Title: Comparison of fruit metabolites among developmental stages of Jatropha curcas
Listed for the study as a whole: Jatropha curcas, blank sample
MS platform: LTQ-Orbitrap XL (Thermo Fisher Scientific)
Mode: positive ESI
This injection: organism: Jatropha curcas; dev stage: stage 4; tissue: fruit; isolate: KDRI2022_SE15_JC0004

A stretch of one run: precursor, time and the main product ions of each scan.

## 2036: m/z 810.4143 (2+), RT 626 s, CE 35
strong (>30%): 737.038 736.291 680.503 801.924 679.807 1164.461 788.091
medium (5-30%): 1165.505 1065.432 666.511 1221.470 722.431 665.830 738.085

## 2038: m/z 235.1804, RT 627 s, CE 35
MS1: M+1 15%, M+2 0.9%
strong (>30%): 86.062 87.093
medium (5-30%): 166.074
weak (<5%): 218.028 195.046

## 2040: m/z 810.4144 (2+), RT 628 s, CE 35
strong (>30%): 736.385 737.067 680.033
medium (5-30%): 1164.401 681.030 788.060 801.884 722.688 1165.484 1065.484 666.631 1221.468 665.841 1222.550

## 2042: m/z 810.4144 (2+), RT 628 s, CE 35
strong (>30%): 736.615 679.835
medium (5-30%): 801.867 737.650 680.448 1164.475 788.042 1165.434 681.070 1065.454 1221.463 723.009 665.843 722.332

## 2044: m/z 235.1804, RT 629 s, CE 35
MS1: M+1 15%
strong (>30%): 86.059 87.075
medium (5-30%): 166.046

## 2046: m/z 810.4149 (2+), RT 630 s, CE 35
strong (>30%): 736.348 737.128 680.077
medium (5-30%): 1164.431 788.027 722.595 1165.523 801.982 681.061 666.572 1065.461 665.799 1221.411 1222.523

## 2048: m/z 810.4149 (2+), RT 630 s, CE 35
strong (>30%): 737.050 736.296 680.522 679.742 801.782
medium (5-30%): 1164.362 788.542 665.988 1165.420 1221.454 802.414 1065.421 722.295 787.741

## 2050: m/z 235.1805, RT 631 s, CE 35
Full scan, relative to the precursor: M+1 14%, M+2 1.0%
strong (>30%): 86.041 87.084
medium (5-30%): 166.152

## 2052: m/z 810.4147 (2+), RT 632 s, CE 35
strong (>30%): 737.098 736.305 680.489 679.782 1164.454
medium (5-30%): 801.693 1165.424 787.819 1065.375 665.782 788.570 722.309 666.497 1221.520

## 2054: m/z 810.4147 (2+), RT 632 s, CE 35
strong (>30%): 736.583 679.865
medium (5-30%): 680.663 802.039 737.511 788.069 1164.385 722.620 1165.465 666.023 1065.385 1221.509 801.412 793.573

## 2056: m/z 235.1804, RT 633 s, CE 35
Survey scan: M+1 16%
strong (>30%): 86.058 87.079
medium (5-30%): 166.067

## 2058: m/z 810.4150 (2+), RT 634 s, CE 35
strong (>30%): 736.366 737.130 680.058 1164.441
medium (5-30%): 788.018 722.689 666.060 1165.503 801.692 681.061 1221.453 793.541 1065.378 727.928
